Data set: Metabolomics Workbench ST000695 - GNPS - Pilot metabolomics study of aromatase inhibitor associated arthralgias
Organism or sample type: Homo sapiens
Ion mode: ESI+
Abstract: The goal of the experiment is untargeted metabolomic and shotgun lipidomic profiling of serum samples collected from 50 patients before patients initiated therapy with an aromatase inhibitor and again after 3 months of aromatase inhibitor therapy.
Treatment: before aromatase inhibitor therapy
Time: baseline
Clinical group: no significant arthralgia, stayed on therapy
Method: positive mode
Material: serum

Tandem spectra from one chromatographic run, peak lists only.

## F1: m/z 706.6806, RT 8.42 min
> mz=59.063 | height=928
> mz=184.073 | height=414
> mz=184.080 | height=118
> mz=195.028 | height=81
> mz=512.439 | height=340
> mz=643.634 | height=98
> mz=646.550 | height=148
> mz=646.575 | height=148
> mz=647.550 | height=247
> mz=689.564 | height=204
> mz=706.682 | height=10000

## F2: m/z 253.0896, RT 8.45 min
> mz=59.063 | height=4148
> mz=114.951 | height=202
> mz=116.968 | height=6157
> mz=134.978 | height=397
> mz=152.987 | height=211
> mz=195.037 | height=10000
> mz=253.090 | height=1071

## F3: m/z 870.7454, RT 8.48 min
> mz=59.062 | height=283
> mz=184.074 | height=1603
> mz=185.075 | height=214
> mz=632.642 | height=605
> mz=778.628 | height=234
> mz=794.695 | height=1143
> mz=811.589 | height=298
> mz=812.616 | height=8477
> mz=812.694 | height=358
> mz=812.740 | height=239
> mz=837.696 | height=515
> mz=838.687 | height=637
> mz=866.601 | height=247
> mz=870.744 | height=10000

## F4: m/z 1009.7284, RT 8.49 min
> mz=184.074 | height=1060
> mz=815.699 | height=10000
> mz=1009.727 | height=2223

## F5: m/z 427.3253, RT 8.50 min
> mz=59.064 | height=186
> mz=101.061 | height=567
> mz=118.920 | height=220
> mz=118.934 | height=176
> mz=162.946 | height=1055
> mz=180.963 | height=217
> mz=184.073 | height=237
> mz=222.020 | height=180
> mz=232.989 | height=841
> mz=264.263 | height=852
> mz=367.199 | height=232
> mz=376.398 | height=235
> mz=418.323 | height=4495
> mz=427.329 | height=10000

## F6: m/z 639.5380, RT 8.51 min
> mz=59.063 | height=1940
> mz=264.275 | height=2009
> mz=282.276 | height=858
> mz=339.288 | height=565
> mz=340.296 | height=942
> mz=458.964 | height=394
> mz=510.191 | height=277
> mz=604.510 | height=452
> mz=604.531 | height=603
> mz=604.554 | height=1130
> mz=604.605 | height=603
> mz=622.317 | height=2244
> mz=622.336 | height=765
> mz=639.547 | height=10000

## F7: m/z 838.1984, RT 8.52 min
> mz=614.623 | height=217
> mz=654.612 | height=7930
> mz=655.619 | height=1050
> mz=778.609 | height=10000
> mz=779.612 | height=2205
> mz=838.187 | height=1324

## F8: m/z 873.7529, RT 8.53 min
> mz=184.073 | height=1478
> mz=815.701 | height=10000
> mz=873.755 | height=1522

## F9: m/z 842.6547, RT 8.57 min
> mz=116.967 | height=442
> mz=184.073 | height=7952
> mz=185.077 | height=869
> mz=195.036 | height=9613
> mz=630.625 | height=464
> mz=632.632 | height=271
> mz=784.583 | height=5376
> mz=824.693 | height=558
> mz=842.645 | height=10000

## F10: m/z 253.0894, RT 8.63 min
> mz=59.063 | height=4382
> mz=88.938 | height=206
> mz=116.968 | height=5981
> mz=134.978 | height=499
> mz=195.036 | height=10000
> mz=253.090 | height=1298

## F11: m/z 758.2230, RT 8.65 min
> mz=147.064 | height=105
> mz=184.074 | height=299
> mz=221.085 | height=285
> mz=281.051 | height=1194
> mz=295.108 | height=107
> mz=299.060 | height=274
> mz=326.962 | height=75
> mz=341.019 | height=578
> mz=355.069 | height=473
> mz=359.029 | height=97
> mz=415.040 | height=478
> mz=429.088 | height=759
> mz=503.108 | height=1108
> mz=758.221 | height=10000

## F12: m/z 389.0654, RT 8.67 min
> mz=116.968 | height=2432
> mz=134.979 | height=311
> mz=195.036 | height=10000
> mz=371.054 | height=1832
> mz=389.065 | height=704

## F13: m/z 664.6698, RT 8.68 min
> mz=59.063 | height=1080
> mz=278.286 | height=362
> mz=279.288 | height=504
> mz=280.295 | height=208
> mz=552.332 | height=226
> mz=606.610 | height=201
> mz=608.399 | height=237
> mz=628.639 | height=264
> mz=629.522 | height=292
> mz=629.546 | height=381
> mz=646.639 | height=2571
> mz=647.551 | height=421
> mz=647.678 | height=176
> mz=664.670 | height=10000

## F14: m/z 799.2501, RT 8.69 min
> mz=59.064 | height=721
> mz=184.074 | height=917
> mz=217.018 | height=3508
> mz=393.027 | height=149
> mz=411.049 | height=7065
> mz=587.049 | height=1101
> mz=605.073 | height=2419
> mz=759.602 | height=248
> mz=760.591 | height=787
> mz=781.550 | height=315
> mz=782.562 | height=651
> mz=782.600 | height=189
> mz=782.614 | height=315
> mz=799.247 | height=10000

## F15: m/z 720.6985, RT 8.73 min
> mz=59.063 | height=879
> mz=184.073 | height=211
> mz=264.271 | height=52
> mz=278.284 | height=121
> mz=383.329 | height=105
> mz=579.537 | height=1493
> mz=633.643 | height=81
> mz=644.635 | height=157
> mz=662.626 | height=83
> mz=720.700 | height=10000

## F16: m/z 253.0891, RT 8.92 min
> mz=59.063 | height=3887
> mz=88.939 | height=218
> mz=114.954 | height=220
> mz=116.968 | height=6514
> mz=134.980 | height=539
> mz=152.988 | height=269
> mz=195.036 | height=10000
> mz=253.090 | height=1216

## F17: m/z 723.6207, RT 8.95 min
> mz=59.064 | height=1467
> mz=151.143 | height=238
> mz=264.270 | height=314
> mz=335.229 | height=826
> mz=580.383 | height=699
> mz=632.613 | height=527
> mz=632.646 | height=1743
> mz=650.643 | height=1603
> mz=663.511 | height=498
> mz=688.614 | height=254
> mz=706.504 | height=10000
> mz=723.620 | height=5806

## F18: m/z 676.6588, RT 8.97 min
> mz=264.269 | height=1410
> mz=280.306 | height=224
> mz=282.279 | height=213
> mz=292.299 | height=1724
> mz=310.307 | height=500
> mz=628.640 | height=358
> mz=640.640 | height=1141
> mz=658.648 | height=10000
> mz=676.650 | height=5449

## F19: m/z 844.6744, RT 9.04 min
> mz=116.968 | height=226
> mz=184.073 | height=911
> mz=195.036 | height=5229
> mz=632.632 | height=284
> mz=650.645 | height=143
> mz=786.598 | height=1438
> mz=844.678 | height=10000

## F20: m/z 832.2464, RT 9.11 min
> mz=184.073 | height=692
> mz=221.083 | height=397
> mz=281.051 | height=562
> mz=299.060 | height=192
> mz=341.017 | height=260
> mz=355.070 | height=2441
> mz=400.988 | height=197
> mz=415.029 | height=360
> mz=429.091 | height=449
> mz=503.112 | height=196
> mz=577.127 | height=163
> mz=649.521 | height=384
> mz=773.515 | height=297
> mz=832.240 | height=10000

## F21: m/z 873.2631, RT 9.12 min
> mz=59.062 | height=854
> mz=184.076 | height=945
> mz=185.071 | height=172
> mz=599.507 | height=414
> mz=815.703 | height=844
> mz=873.258 | height=10000

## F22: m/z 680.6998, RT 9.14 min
> mz=59.063 | height=630
> mz=369.354 | height=1930
> mz=439.195 | height=321
> mz=495.267 | height=1069
> mz=551.323 | height=2314
> mz=607.393 | height=3621
> mz=635.663 | height=476
> mz=644.666 | height=300
> mz=645.562 | height=300
> mz=645.580 | height=869
> mz=662.648 | height=759
> mz=662.700 | height=304
> mz=663.456 | height=10000
> mz=680.701 | height=6562

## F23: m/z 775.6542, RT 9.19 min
> mz=59.063 | height=1097
> mz=184.071 | height=832
> mz=185.078 | height=263
> mz=195.037 | height=77
> mz=569.456 | height=132
> mz=775.651 | height=10000

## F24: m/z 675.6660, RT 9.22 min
> mz=360.353 | height=7397
> mz=640.630 | height=10000
> mz=658.641 | height=392
> mz=675.667 | height=2444

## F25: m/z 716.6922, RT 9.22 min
> mz=59.063 | height=2454
> mz=195.035 | height=54
> mz=356.971 | height=73
> mz=360.351 | height=543
> mz=385.010 | height=57
> mz=640.620 | height=566
> mz=699.561 | height=76
> mz=699.608 | height=127
> mz=716.690 | height=10000

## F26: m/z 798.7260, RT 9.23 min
> mz=184.074 | height=1977
> mz=217.017 | height=1677
> mz=262.255 | height=1041
> mz=411.042 | height=1962
> mz=477.404 | height=1542
> mz=500.482 | height=1833
> mz=501.390 | height=1516
> mz=574.509 | height=1037
> mz=575.497 | height=2988
> mz=577.510 | height=1067
> mz=597.484 | height=3337
> mz=763.646 | height=1038
> mz=780.719 | height=10000
> mz=798.718 | height=6816

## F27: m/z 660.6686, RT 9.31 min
> mz=264.270 | height=396
> mz=282.292 | height=390
> mz=292.299 | height=1989
> mz=310.305 | height=395
> mz=320.330 | height=258
> mz=360.348 | height=252
> mz=361.354 | height=615
> mz=362.357 | height=815
> mz=625.582 | height=740
> mz=640.601 | height=202
> mz=640.634 | height=223
> mz=642.637 | height=10000
> mz=643.457 | height=284
> mz=660.662 | height=7603

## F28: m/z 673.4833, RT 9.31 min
> mz=358.334 | height=1015
> mz=358.355 | height=382
> mz=608.116 | height=218
> mz=638.610 | height=10000
> mz=639.074 | height=223
> mz=640.629 | height=373
> mz=656.633 | height=226

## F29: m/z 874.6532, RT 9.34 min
> mz=217.018 | height=3284
> mz=680.621 | height=7690
> mz=815.592 | height=189
> mz=874.649 | height=10000

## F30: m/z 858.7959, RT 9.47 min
> mz=59.063 | height=319
> mz=184.074 | height=384
> mz=195.036 | height=557
> mz=547.474 | height=10000
> mz=571.477 | height=298
> mz=573.488 | height=978
> mz=575.504 | height=995
> mz=587.467 | height=366
> mz=599.504 | height=2549
> mz=601.520 | height=1424
> mz=627.535 | height=437
> mz=793.552 | height=274
> mz=841.694 | height=2238
> mz=858.798 | height=7406

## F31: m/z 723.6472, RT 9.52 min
> mz=59.062 | height=1095
> mz=335.226 | height=197
> mz=664.471 | height=370
> mz=688.471 | height=282
> mz=688.630 | height=282
> mz=705.684 | height=286
> mz=705.723 | height=286
> mz=706.495 | height=715
> mz=723.645 | height=10000

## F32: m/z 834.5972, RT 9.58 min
> mz=184.074 | height=600
> mz=195.037 | height=369
> mz=535.438 | height=529
> mz=547.474 | height=1147
> mz=549.488 | height=716
> mz=575.504 | height=7910
> mz=577.511 | height=246
> mz=603.535 | height=10000
> mz=775.530 | height=419
> mz=816.785 | height=212
> mz=817.704 | height=637
> mz=834.605 | height=8091

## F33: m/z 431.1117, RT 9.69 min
> mz=116.968 | height=1170
> mz=134.979 | height=414
> mz=195.036 | height=6362
> mz=237.084 | height=10000
> mz=431.116 | height=729

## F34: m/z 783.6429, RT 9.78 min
> mz=59.064 | height=165
> mz=184.074 | height=2149
> mz=185.075 | height=410
> mz=547.459 | height=219
> mz=600.511 | height=217
> mz=661.564 | height=107
> mz=724.509 | height=294
> mz=781.064 | height=407
> mz=783.635 | height=10000

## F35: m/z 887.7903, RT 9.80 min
> mz=574.493 | height=204
> mz=575.505 | height=5112
> mz=576.509 | height=10000
> mz=577.520 | height=749
> mz=578.523 | height=1692
> mz=614.487 | height=412
> mz=852.721 | height=343
> mz=870.729 | height=3115

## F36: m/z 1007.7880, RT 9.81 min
> mz=59.064 | height=453
> mz=184.072 | height=702
> mz=195.036 | height=1530
> mz=623.503 | height=574
> mz=812.619 | height=471
> mz=813.612 | height=1178
> mz=813.641 | height=1465
> mz=813.675 | height=3167
> mz=813.711 | height=553
> mz=925.674 | height=590
> mz=947.653 | height=619
> mz=990.834 | height=543
> mz=990.887 | height=452
> mz=1007.794 | height=10000

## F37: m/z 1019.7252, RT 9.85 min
> mz=116.968 | height=593
> mz=195.036 | height=10000
> mz=674.519 | height=443
> mz=1016.456 | height=229
> mz=1019.722 | height=9775

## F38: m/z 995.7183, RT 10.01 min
> mz=116.968 | height=601
> mz=195.036 | height=10000
> mz=571.479 | height=419
> mz=573.486 | height=2066
> mz=575.498 | height=597
> mz=599.502 | height=1815
> mz=647.503 | height=508
> mz=648.505 | height=1043
> mz=649.515 | height=2343
> mz=650.521 | height=3995
> mz=674.519 | height=647
> mz=696.503 | height=363
> mz=960.737 | height=332
> mz=978.759 | height=874

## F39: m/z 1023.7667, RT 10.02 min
> mz=116.967 | height=476
> mz=184.073 | height=754
> mz=195.037 | height=10000
> mz=196.040 | height=2193
> mz=197.042 | height=384

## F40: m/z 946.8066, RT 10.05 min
> mz=313.254 | height=696
> mz=573.484 | height=1036
> mz=597.485 | height=1515
> mz=599.500 | height=7352
> mz=600.506 | height=1721
> mz=601.504 | height=1847
> mz=623.501 | height=1252
> mz=624.502 | height=1703
> mz=625.512 | height=2957
> mz=647.502 | height=1807
> mz=649.515 | height=10000
> mz=651.533 | height=3207
> mz=675.535 | height=840
> mz=929.752 | height=8599

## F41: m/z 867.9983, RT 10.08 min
> mz=535.473 | height=7169
> mz=551.494 | height=2472
> mz=552.497 | height=2758
> mz=561.478 | height=2744
> mz=561.502 | height=2850
> mz=563.782 | height=2213
> mz=573.486 | height=4105
> mz=577.505 | height=3613
> mz=578.520 | height=2892
> mz=579.533 | height=5140
> mz=580.528 | height=10000
> mz=587.509 | height=3281
> mz=850.777 | height=2194
> mz=864.887 | height=3183

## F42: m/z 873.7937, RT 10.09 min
> mz=573.483 | height=2500
> mz=574.489 | height=5343
> mz=575.495 | height=8668
> mz=576.502 | height=10000
> mz=577.509 | height=6429
> mz=578.513 | height=5003
> mz=598.490 | height=1983
> mz=599.495 | height=5051
> mz=600.501 | height=6355
> mz=601.510 | height=3930
> mz=602.513 | height=3536
> mz=603.524 | height=736
> mz=838.725 | height=1027
> mz=856.740 | height=9552

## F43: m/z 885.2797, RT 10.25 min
> mz=563.506 | height=4271
> mz=580.833 | height=4862
> mz=581.835 | height=2803
> mz=585.487 | height=1525
> mz=586.589 | height=1197
> mz=587.503 | height=2733
> mz=589.518 | height=1693
> mz=599.501 | height=2371
> mz=611.500 | height=1132
> mz=612.885 | height=1967
> mz=613.895 | height=1749
> mz=866.840 | height=5267
> mz=867.749 | height=2002
> mz=885.290 | height=10000

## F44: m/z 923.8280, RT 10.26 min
> mz=575.505 | height=4028
> mz=576.508 | height=6266
> mz=578.523 | height=1041
> mz=601.520 | height=5376
> mz=602.524 | height=10000
> mz=603.535 | height=1412
> mz=604.538 | height=2708
> mz=623.504 | height=2083
> mz=624.508 | height=4542
> mz=625.520 | height=2428
> mz=626.524 | height=5321
> mz=649.520 | height=1387
> mz=650.524 | height=3352
> mz=906.764 | height=7696

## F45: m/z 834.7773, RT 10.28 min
> mz=263.238 | height=222
> mz=535.473 | height=6936
> mz=537.488 | height=7438
> mz=547.471 | height=1190
> mz=549.488 | height=4202
> mz=561.488 | height=10000
> mz=563.504 | height=6330
> mz=575.504 | height=9146
> mz=577.519 | height=1111
> mz=589.520 | height=1888
> mz=603.535 | height=278
> mz=817.728 | height=545
> mz=832.077 | height=270

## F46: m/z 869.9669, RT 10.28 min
> mz=535.477 | height=5107
> mz=537.488 | height=9976
> mz=547.483 | height=2420
> mz=549.491 | height=5563
> mz=561.488 | height=10000
> mz=563.505 | height=4821
> mz=572.570 | height=3713
> mz=574.513 | height=2169
> mz=575.489 | height=2259
> mz=575.512 | height=7110
> mz=577.520 | height=2330
> mz=589.528 | height=2510
> mz=852.740 | height=1698
> mz=852.817 | height=2643

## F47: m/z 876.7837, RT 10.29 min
> mz=575.500 | height=559
> mz=576.502 | height=1113
> mz=577.509 | height=1526
> mz=578.515 | height=1462
> mz=579.521 | height=1137
> mz=580.530 | height=312
> mz=600.508 | height=347
> mz=601.512 | height=809
> mz=602.517 | height=1052
> mz=603.522 | height=941
> mz=604.531 | height=305
> mz=605.535 | height=238
> mz=859.760 | height=1064
> mz=876.786 | height=10000

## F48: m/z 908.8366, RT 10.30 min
> mz=563.505 | height=3266
> mz=575.503 | height=5621
> mz=587.511 | height=1306
> mz=597.481 | height=1254
> mz=599.502 | height=9458
> mz=601.518 | height=10000
> mz=603.535 | height=6399
> mz=604.599 | height=2698
> mz=625.518 | height=5121
> mz=627.541 | height=1825
> mz=635.510 | height=1255
> mz=863.753 | height=1552
> mz=881.752 | height=3278
> mz=890.820 | height=1988

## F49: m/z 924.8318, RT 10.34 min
> mz=575.503 | height=3177
> mz=577.515 | height=2487
> mz=578.522 | height=4575
> mz=579.525 | height=3963
> mz=599.502 | height=1267
> mz=601.518 | height=7699
> mz=603.530 | height=1666
> mz=624.504 | height=1129
> mz=625.517 | height=10000
> mz=627.534 | height=8622
> mz=650.520 | height=1230
> mz=651.530 | height=3575
> mz=653.548 | height=1043
> mz=907.773 | height=9806

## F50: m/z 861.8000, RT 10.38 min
> mz=561.486 | height=4014
> mz=562.492 | height=7021
> mz=563.502 | height=6129
> mz=564.506 | height=10000
> mz=574.490 | height=1275
> mz=575.501 | height=2833
> mz=576.507 | height=5806
> mz=587.500 | height=2886
> mz=588.506 | height=6209
> mz=590.519 | height=2321
> mz=601.519 | height=2640
> mz=602.522 | height=5889
> mz=604.536 | height=1577
> mz=844.746 | height=2126

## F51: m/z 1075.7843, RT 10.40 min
> mz=116.968 | height=420
> mz=195.036 | height=8760
> mz=217.019 | height=179
> mz=880.740 | height=1357
> mz=881.747 | height=5781
> mz=1075.781 | height=10000

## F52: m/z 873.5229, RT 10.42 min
> mz=549.485 | height=1346
> mz=550.491 | height=1653
> mz=551.503 | height=3224
> mz=552.508 | height=3703
> mz=573.489 | height=2187
> mz=574.490 | height=3258
> mz=575.502 | height=7527
> mz=576.505 | height=10000
> mz=577.516 | height=3431
> mz=578.522 | height=4215
> mz=599.501 | height=4169
> mz=600.507 | height=6351
> mz=601.523 | height=1904
> mz=856.747 | height=3588

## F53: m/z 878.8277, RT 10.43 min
> mz=575.500 | height=444
> mz=576.507 | height=2524
> mz=577.510 | height=6828
> mz=578.515 | height=10000
> mz=579.521 | height=9731
> mz=580.528 | height=6965
> mz=581.531 | height=3668
> mz=602.523 | height=1906
> mz=603.525 | height=5585
> mz=604.528 | height=8656
> mz=605.532 | height=6159
> mz=606.544 | height=836
> mz=607.550 | height=573
> mz=861.771 | height=2142

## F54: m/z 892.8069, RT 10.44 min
> mz=59.063 | height=473
> mz=551.492 | height=217
> mz=575.510 | height=370
> mz=577.520 | height=2942
> mz=579.525 | height=267
> mz=605.550 | height=536
> mz=827.650 | height=371
> mz=827.674 | height=517
> mz=845.673 | height=475
> mz=857.706 | height=479
> mz=857.765 | height=223
> mz=875.775 | height=473
> mz=875.845 | height=263
> mz=892.797 | height=10000

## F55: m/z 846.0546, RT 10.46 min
> mz=184.074 | height=1882
> mz=252.272 | height=4407
> mz=546.542 | height=4323
> mz=546.565 | height=10000
> mz=546.585 | height=2162
> mz=548.585 | height=3610
> mz=550.499 | height=2170
> mz=572.561 | height=5163
> mz=574.487 | height=4619
> mz=574.592 | height=5450
> mz=787.599 | height=2704
> mz=787.677 | height=5191
> mz=810.783 | height=1974
> mz=828.806 | height=9096

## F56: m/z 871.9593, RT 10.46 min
> mz=550.486 | height=1612
> mz=572.544 | height=1579
> mz=572.579 | height=10000
> mz=573.490 | height=1777
> mz=574.484 | height=2042
> mz=577.517 | height=1849
> mz=598.505 | height=2085
> mz=598.579 | height=1681
> mz=600.485 | height=1818
> mz=600.623 | height=2256
> mz=813.613 | height=1411
> mz=813.636 | height=1960
> mz=813.682 | height=2745
> mz=854.730 | height=3978

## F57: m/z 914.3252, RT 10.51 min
> mz=591.535 | height=121
> mz=592.537 | height=249
> mz=599.503 | height=111
> mz=601.516 | height=171
> mz=603.534 | height=162
> mz=608.858 | height=202
> mz=609.866 | height=2822
> mz=610.872 | height=3301
> mz=611.877 | height=2368
> mz=612.883 | height=1301
> mz=613.891 | height=519
> mz=627.531 | height=114
> mz=895.865 | height=504
> mz=914.327 | height=10000

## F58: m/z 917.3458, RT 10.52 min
> mz=611.877 | height=703
> mz=612.886 | height=7583
> mz=613.892 | height=4370
> mz=614.893 | height=385
> mz=917.344 | height=10000

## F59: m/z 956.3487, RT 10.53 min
> mz=59.064 | height=548
> mz=100.113 | height=418
> mz=575.507 | height=234
> mz=603.533 | height=210
> mz=611.884 | height=460
> mz=612.887 | height=1771
> mz=613.887 | height=1502
> mz=673.526 | height=316
> mz=762.615 | height=235
> mz=920.872 | height=222
> mz=938.889 | height=280
> mz=938.928 | height=224
> mz=953.776 | height=263
> mz=956.358 | height=10000

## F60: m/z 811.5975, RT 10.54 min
> mz=184.074 | height=1429
> mz=185.077 | height=158
> mz=369.350 | height=346
> mz=523.469 | height=97
> mz=524.460 | height=57
> mz=524.471 | height=68
> mz=537.492 | height=399
> mz=538.493 | height=674
> mz=551.504 | height=184
> mz=552.505 | height=356
> mz=565.520 | height=104
> mz=566.510 | height=78
> mz=566.538 | height=130
> mz=811.600 | height=10000
